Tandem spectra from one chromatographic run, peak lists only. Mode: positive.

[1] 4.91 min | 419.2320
mz_values = [93.0328, 98.9494, 119.0604, 136.9200, 136.9689, 139.0807, 161.0332, 168.0130, 170.0732, 184.9521, 189.0042, 204.0369, 223.1188, 228.9533, 230.0708, 270.1295, 273.0811, 322.1812, 331.2038, 345.1355, 387.1761, 399.2505, 419.2291];
intensity_values = [9, 12, 5, 12, 11, 14, 12, 9, 15, 7, 10, 13, 13, 7, 9, 7, 11, 9, 7, 7, 6, 15, 100];

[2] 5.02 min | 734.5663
mz_values = [184.0504, 185.0539, 185.9729, 195.8900, 199.1562, 202.2036, 209.0601, 216.0630, 234.0869, 240.0806, 272.1456, 275.1317, 281.1028, 303.9620, 321.2791, 357.8596, 401.2271, 409.8262, 411.9256, 428.6590, 437.1900, 438.1773, 453.1668, 496.3337, 548.9866, 549.2335, 642.1342, 734.5591];
intensity_values = [100, 14, 7, 8, 7, 9, 8, 9, 7, 8, 7, 8, 8, 7, 10, 8, 8, 7, 8, 9, 12, 7, 15, 8, 9, 8, 10, 11];

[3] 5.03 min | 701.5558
mz_values = [86.0598, 125.1063, 129.0716, 184.0507, 185.0491, 260.0946, 264.2505, 265.2511, 267.1410, 285.2188, 304.2740, 310.0964, 314.2482, 337.2523, 339.2834, 364.2093, 364.2569, 377.0801, 408.1858, 409.1649, 413.2137, 437.1730, 438.1945, 491.2800, 555.1428, 587.0259, 605.4223, 640.9962];
intensity_values = [15, 17, 20, 100, 33, 11, 14, 11, 15, 10, 12, 11, 10, 27, 19, 10, 15, 11, 10, 19, 11, 11, 14, 24, 11, 12, 11, 12];

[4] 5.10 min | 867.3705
mz_values = [437.1888, 453.1605, 454.1639, 455.1613];
intensity_values = [7, 100, 23, 11];

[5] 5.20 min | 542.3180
mz_values = [86.0561, 91.0239, 102.0231, 104.0731, 119.0560, 129.0738, 141.9704, 157.0813, 170.0395, 181.0040, 184.0490, 185.0475, 202.1499, 207.9748, 228.0938, 234.9698, 240.0837, 250.0110, 251.0337, 325.2286, 345.6860, 437.1851, 438.1805, 469.1037, 481.2200, 524.3196, 540.2901, 542.3180];
intensity_values = [23, 11, 12, 30, 12, 13, 11, 12, 12, 10, 100, 21, 11, 10, 10, 14, 12, 10, 12, 14, 14, 14, 18, 10, 15, 13, 14, 21];

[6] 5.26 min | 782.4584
mz_values = [86.0598, 104.0735, 117.0360, 132.0776, 155.8502, 165.9729, 184.0497, 185.0549, 188.1238, 281.1261, 311.1126, 311.2398, 350.2511, 365.1242, 366.1226, 438.1875, 457.2260, 458.2217, 459.2274, 475.1164, 483.7611, 495.3289, 502.3073, 516.2983, 517.3017, 518.4036, 519.7850, 526.2681];
intensity_values = [5, 26, 6, 6, 6, 6, 100, 8, 6, 5, 6, 7, 5, 9, 5, 9, 33, 9, 6, 7, 6, 8, 5, 66, 35, 5, 6, 5];

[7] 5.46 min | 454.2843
mz_values = [95.0480, 123.0860, 131.0535, 159.0510, 181.0762, 190.0237, 216.0512, 217.1836, 219.1129, 226.1252, 239.2221, 257.2283, 272.2832, 275.2406, 280.2533, 281.2560, 282.2638, 283.2701, 311.2420, 312.1230, 313.2596, 314.2615, 339.0866, 393.1682, 437.1878, 451.2024, 452.1530, 452.5504];
intensity_values = [9, 9, 9, 8, 9, 13, 11, 9, 13, 11, 8, 9, 8, 9, 11, 8, 10, 9, 9, 8, 100, 20, 9, 11, 11, 10, 8, 9];

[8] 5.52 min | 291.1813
mz_values = [105.0665, 123.0486, 132.0547, 133.0351, 136.0582, 145.0718, 147.0856, 158.0846, 161.0710, 162.0364, 162.0744, 174.0452, 175.0490, 176.0602, 189.1100, 191.0845, 202.0784, 203.0854, 217.1060, 217.1359, 218.1065, 219.1145, 233.1332, 234.1372, 249.1673, 249.2258, 250.1730, 251.1743];
intensity_values = [7, 10, 4, 9, 5, 4, 5, 6, 5, 5, 4, 5, 6, 5, 5, 6, 5, 21, 6, 7, 6, 10, 63, 13, 100, 5, 17, 6];

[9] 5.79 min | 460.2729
mz_values = [84.0405, 98.9454, 110.0696, 111.0460, 119.0517, 134.0755, 152.1172, 154.9826, 188.1347, 194.9809, 203.1547, 203.1745, 213.0982, 267.0045, 272.9891, 292.2860, 293.0228, 306.7098, 310.2980, 311.0598, 311.1896, 337.2661, 343.2582, 359.1507, 368.2115, 390.2693, 399.2227, 419.2243];
intensity_values = [14, 12, 12, 11, 17, 12, 13, 11, 16, 11, 13, 13, 13, 12, 12, 100, 12, 14, 15, 13, 12, 13, 13, 11, 11, 11, 16, 12];

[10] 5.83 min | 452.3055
mz_values = [84.0423, 97.0653, 98.9513, 119.0538, 120.0191, 135.0511, 140.0390, 142.9149, 154.9821, 177.1356, 205.1346, 225.1249, 279.1462, 280.2841, 281.2869, 283.0092, 293.0704, 298.2953, 299.3074, 310.0718, 324.3043, 337.2618, 351.1693, 351.3718, 378.2657, 449.1442, 450.3035, 452.3061];
intensity_values = [5, 6, 6, 4, 6, 4, 5, 5, 25, 4, 5, 6, 5, 100, 13, 4, 5, 38, 5, 5, 6, 8, 4, 5, 7, 4, 5, 6];

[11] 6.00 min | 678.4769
mz_values = [89.0235, 133.0571, 147.0496, 149.0738, 155.1635, 163.0901, 165.0624, 177.0883, 184.0503, 185.0549, 186.0500, 190.0048, 211.1100, 247.1890, 247.2213, 273.2102, 291.2189, 292.2209, 317.2405, 342.2867, 353.1482, 365.1257, 366.1281, 421.1725, 551.3220, 607.3855, 661.4417, 678.4846];
intensity_values = [25, 29, 11, 7, 7, 9, 11, 29, 100, 14, 9, 7, 12, 32, 8, 13, 52, 8, 9, 7, 8, 9, 7, 7, 11, 9, 9, 18];

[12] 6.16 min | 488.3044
mz_values = [86.9161, 119.0539, 120.9364, 128.0323, 131.0536, 132.0479, 145.9685, 158.9534, 165.0645, 176.9681, 177.9760, 194.9813, 196.8984, 204.2444, 219.1631, 242.2287, 286.0913, 305.9062, 365.2928, 366.2877, 420.1286, 427.2480, 445.2613, 446.2636, 446.3177, 447.2643, 472.4100, 488.3094];
intensity_values = [7, 7, 9, 7, 7, 8, 17, 7, 7, 76, 7, 9, 7, 7, 8, 7, 7, 7, 9, 9, 8, 11, 100, 24, 7, 15, 12, 7];

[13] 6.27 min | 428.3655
mz_values = [84.9906, 95.0513, 96.0512, 98.9453, 109.0664, 111.0503, 112.9655, 119.0569, 121.0300, 159.9452, 166.0653, 169.0198, 171.1122, 185.1309, 189.1234, 205.0238, 217.1752, 233.1421, 249.2324, 261.2022, 281.1298, 310.0512, 311.2790, 312.2791, 318.3180, 367.3198, 370.2986, 428.3694];
intensity_values = [11, 13, 11, 18, 10, 10, 9, 15, 11, 10, 10, 15, 11, 18, 11, 13, 15, 12, 11, 12, 9, 12, 100, 19, 11, 13, 9, 65];

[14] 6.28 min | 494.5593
mz_values = [98.9474, 104.0722, 107.0530, 113.0986, 114.0225, 153.0022, 154.9850, 173.0291, 206.1869, 242.2676, 270.2712, 283.1500, 313.2659, 320.3178, 321.3251, 322.3278, 338.3216, 350.2960, 355.3033, 382.1545, 404.0716, 423.0104, 430.7651, 449.3005, 461.2037, 485.8186, 491.3994, 494.5583];
intensity_values = [3, 3, 3, 3, 3, 3, 3, 3, 4, 5, 3, 3, 3, 11, 5, 3, 3, 3, 3, 3, 3, 4, 3, 3, 3, 3, 3, 100];

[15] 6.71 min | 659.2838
mz_values = [93.0329, 146.9580, 149.0334, 173.0893, 184.0592, 190.1200, 194.1380, 203.1209, 208.8160, 281.0231, 287.2259, 303.2072, 305.0898, 327.2399, 332.1129, 334.1848, 349.2662, 362.8641, 377.1848, 447.3349, 456.2591, 500.4794, 509.3373, 523.4496, 551.3621, 583.2531, 657.5090, 659.2855];
intensity_values = [8, 9, 7, 7, 10, 7, 7, 7, 7, 11, 7, 7, 7, 8, 7, 7, 7, 7, 8, 8, 7, 7, 7, 7, 7, 20, 11, 100];

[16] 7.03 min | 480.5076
mz_values = [88.0388, 95.0482, 99.0465, 102.0561, 113.0585, 148.9923, 161.0536, 193.1753, 195.1034, 207.0559, 213.0318, 214.1476, 225.0567, 228.2110, 230.2220, 256.2441, 284.2922, 298.2930, 340.1168, 423.0027, 439.7697, 442.4461, 442.5130, 452.7756, 464.5007, 472.1320, 474.9266, 480.5089];
intensity_values = [3, 5, 5, 8, 4, 4, 3, 3, 3, 4, 3, 4, 4, 4, 3, 11, 6, 4, 4, 4, 4, 6, 3, 3, 4, 3, 3, 100];

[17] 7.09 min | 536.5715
mz_values = [84.0423, 130.0857, 136.0467, 176.0049, 192.0740, 205.1290, 209.0947, 215.9696, 254.2667, 281.2806, 282.2648, 283.2632, 283.2904, 284.2819, 297.2306, 299.2932, 309.3058, 312.3130, 338.3552, 397.2948, 443.2362, 471.1687, 480.7404, 492.5477, 499.3635, 520.5316, 530.5319, 536.5726];
intensity_values = [4, 4, 4, 4, 5, 4, 4, 4, 5, 10, 37, 10, 5, 15, 4, 7, 4, 4, 5, 4, 4, 5, 4, 10, 5, 5, 4, 100];

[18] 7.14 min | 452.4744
mz_values = [88.0340, 102.0533, 107.0489, 131.0923, 182.1639, 200.1790, 201.1779, 202.1981, 228.2163, 229.2122, 242.2605, 244.2419, 255.2630, 256.2465, 257.2426, 284.2809, 313.3080, 322.1600, 344.3755, 349.1991, 366.4057, 387.2389, 403.4603, 408.4460, 423.7589, 450.2068, 450.4810, 452.4743];
intensity_values = [6, 4, 5, 7, 6, 12, 6, 5, 18, 5, 4, 5, 6, 9, 6, 11, 6, 6, 7, 5, 5, 5, 5, 4, 4, 4, 5, 100];

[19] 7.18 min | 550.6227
mz_values = [111.0062, 112.0899, 136.0906, 140.0478, 149.0283, 156.0835, 168.0515, 175.0844, 205.0178, 213.1300, 224.0670, 225.1045, 228.0786, 250.1210, 270.2972, 289.8933, 297.0349, 297.3125, 301.2091, 333.1774, 379.2100, 402.4942, 421.3352, 477.5415, 495.4790, 538.9207, 548.5895, 550.6205];
intensity_values = [6, 8, 7, 7, 6, 6, 8, 5, 7, 6, 6, 6, 5, 6, 16, 6, 7, 6, 7, 6, 6, 6, 6, 7, 6, 6, 5, 100];

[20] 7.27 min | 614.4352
mz_values = [101.0215, 122.0407, 123.0885, 137.1065, 177.0010, 239.1148, 277.1044, 277.1309, 294.1236, 299.0451, 300.0519, 301.0511, 324.2835, 332.1023, 337.1792, 356.0571, 390.1778, 403.9582, 446.2512, 449.2505, 502.3092, 529.7957, 530.3495, 552.3511, 573.4184, 611.9072, 612.5023, 614.4346];
intensity_values = [14, 18, 17, 14, 15, 13, 15, 15, 14, 14, 12, 15, 13, 12, 12, 16, 16, 12, 15, 12, 31, 12, 12, 18, 13, 12, 14, 100];

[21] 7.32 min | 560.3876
mz_values = [115.0442, 124.0878, 133.0363, 151.0472, 152.0489, 179.0810, 180.0481, 180.1148, 188.1243, 197.0612, 216.0839, 218.0641, 236.1082, 237.1146, 237.9726, 239.0727, 252.1033, 254.1232, 277.1674, 336.1237, 388.2325, 448.2614, 498.3579, 500.3710, 501.3191, 501.3712, 558.3713, 560.3873];
intensity_values = [11, 9, 9, 16, 9, 9, 9, 9, 10, 20, 14, 9, 19, 9, 12, 12, 13, 14, 9, 10, 11, 14, 9, 21, 11, 20, 13, 100];

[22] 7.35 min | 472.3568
mz_values = [108.0182, 109.0353, 125.0270, 135.0185, 136.0842, 144.0870, 153.0282, 154.0289, 155.0324, 155.0797, 164.0776, 171.0417, 182.0960, 203.0587, 206.2328, 210.0941, 228.1003, 249.0501, 250.0562, 305.1144, 306.1197, 346.3412, 361.1824, 362.1833, 362.2217, 417.3101, 418.2476, 469.5395];
intensity_values = [12, 13, 12, 23, 30, 14, 51, 19, 13, 13, 16, 42, 26, 13, 14, 22, 13, 32, 20, 61, 18, 13, 100, 38, 14, 13, 24, 29];

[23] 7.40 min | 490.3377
mz_values = [174.9857, 217.8290, 242.2719, 249.0489, 249.0752, 268.2850, 270.3013, 277.1472, 283.2471, 300.8026, 305.1161, 306.1201, 331.1788, 360.2898, 361.1832, 362.1852, 363.1852, 417.2446, 417.3342, 418.2525, 418.2850, 418.3623, 419.2422, 421.1360, 473.3095, 474.3176, 487.3800, 487.4897];
intensity_values = [6, 5, 6, 15, 7, 6, 6, 5, 5, 5, 47, 17, 6, 7, 100, 31, 6, 32, 6, 12, 5, 7, 6, 5, 26, 7, 5, 6];

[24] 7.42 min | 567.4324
mz_values = [96.9930, 104.0742, 124.0801, 133.0898, 174.1059, 175.0877, 176.0869, 202.1029, 203.0883, 203.0999, 203.1052, 203.9520, 220.1121, 221.0952, 221.1116, 230.0961, 248.1112, 249.1139, 266.1222, 267.1221, 281.2817, 282.2667, 298.3012, 309.3089, 310.2999, 311.3009, 378.2509, 421.2666];
intensity_values = [6, 7, 6, 8, 8, 10, 9, 42, 8, 10, 8, 6, 14, 7, 14, 19, 100, 15, 80, 18, 14, 18, 6, 8, 22, 7, 7, 7];

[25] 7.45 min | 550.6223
mz_values = [80.0168, 87.0089, 89.0250, 102.0372, 133.0598, 134.0571, 135.0706, 144.0462, 151.0914, 177.0866, 178.0922, 197.1105, 215.2688, 225.1034, 243.1212, 249.1126, 253.2373, 279.1430, 283.2903, 288.2879, 298.3332, 333.1694, 347.1661, 355.2408, 419.2229, 485.3409, 508.5386, 550.6212];
intensity_values = [8, 7, 7, 7, 8, 7, 7, 7, 6, 12, 7, 7, 6, 6, 6, 8, 7, 6, 6, 7, 12, 7, 7, 8, 7, 7, 7, 100];

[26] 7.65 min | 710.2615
mz_values = [86.0618, 146.9518, 184.0505, 185.0557, 197.0997, 257.2047, 307.1423, 337.2537, 428.2649, 433.1086, 495.2620, 495.2989, 551.3298, 565.5293, 608.3980, 651.1998, 653.2018, 655.4743, 663.6105, 664.4627, 667.2386, 668.2338, 669.2333, 670.2218, 671.2256, 685.2464, 708.2610, 708.4770];
intensity_values = [8, 7, 48, 24, 7, 8, 9, 12, 7, 10, 8, 7, 7, 7, 10, 10, 9, 8, 8, 10, 100, 32, 56, 18, 14, 22, 21, 9];

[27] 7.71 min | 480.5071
mz_values = [97.0632, 102.0531, 140.0482, 141.0406, 172.1406, 175.0773, 176.0811, 184.0094, 193.0641, 202.0253, 214.2284, 228.2156, 231.9106, 242.2612, 256.2514, 284.2812, 284.3114, 286.8479, 293.1925, 315.8780, 329.9996, 464.4688, 467.8897, 473.1678, 475.0768, 478.3234, 478.5190, 480.5061];
intensity_values = [9, 7, 7, 10, 12, 8, 13, 11, 9, 8, 7, 17, 11, 13, 19, 8, 7, 9, 9, 7, 7, 8, 8, 7, 9, 7, 6, 100];

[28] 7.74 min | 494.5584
mz_values = [86.0580, 104.0681, 142.9768, 154.9876, 177.1383, 184.0495, 195.0337, 196.1125, 197.0380, 212.1358, 228.9294, 242.2295, 242.2698, 254.9614, 262.9658, 270.2958, 284.2750, 285.1439, 288.8486, 289.0987, 307.0896, 327.1498, 337.0837, 341.2135, 481.7084, 492.5457, 494.5585];
intensity_values = [13, 9, 8, 10, 10, 15, 11, 6, 8, 10, 6, 8, 10, 11, 8, 5, 5, 9, 7, 5, 10, 7, 8, 7, 6, 4, 100];

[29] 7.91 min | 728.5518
mz_values = [86.0579, 88.0247, 95.0541, 98.9494, 105.0339, 124.9620, 125.0996, 184.0502, 204.9496, 230.0587, 257.1054, 297.2441, 305.2736, 337.1075, 337.2588, 339.2775, 362.2747, 378.0613, 513.7021, 527.9158, 543.1797, 546.0607, 570.2371, 587.5449, 589.5571, 590.5666, 662.0839, 663.8857];
intensity_values = [8, 10, 6, 6, 7, 6, 7, 100, 7, 7, 8, 9, 8, 6, 8, 17, 8, 7, 7, 8, 6, 7, 7, 11, 6, 11, 7, 7];

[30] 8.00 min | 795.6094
mz_values = [97.0633, 104.0721, 120.0485, 124.9706, 129.0783, 141.0408, 166.0318, 167.0530, 184.0486, 194.9850, 215.1229, 231.1909, 277.1092, 340.9085, 357.2430, 415.1678, 510.7374, 565.3058, 573.4266, 588.5295, 606.5477, 659.8350, 674.8971, 718.6017, 720.7402, 735.4105, 736.5376, 795.6144];
intensity_values = [8, 9, 10, 8, 12, 9, 12, 12, 100, 14, 8, 8, 9, 10, 11, 8, 9, 8, 9, 9, 10, 11, 9, 9, 8, 8, 8, 15];

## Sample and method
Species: Homo sapiens
MS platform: maXis
Preparation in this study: Sputum thawed, extracted with ethyl acetate/methanol or ethanol, diluted in methanol with ampicillin standard; UPLC Kinetex C18 column, 0.1% formic acid water/acetonitrile gradient, Bruker maXis impact qTOF.
This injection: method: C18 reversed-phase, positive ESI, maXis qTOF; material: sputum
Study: Cross Sectional CF Sputum Samples
Accession: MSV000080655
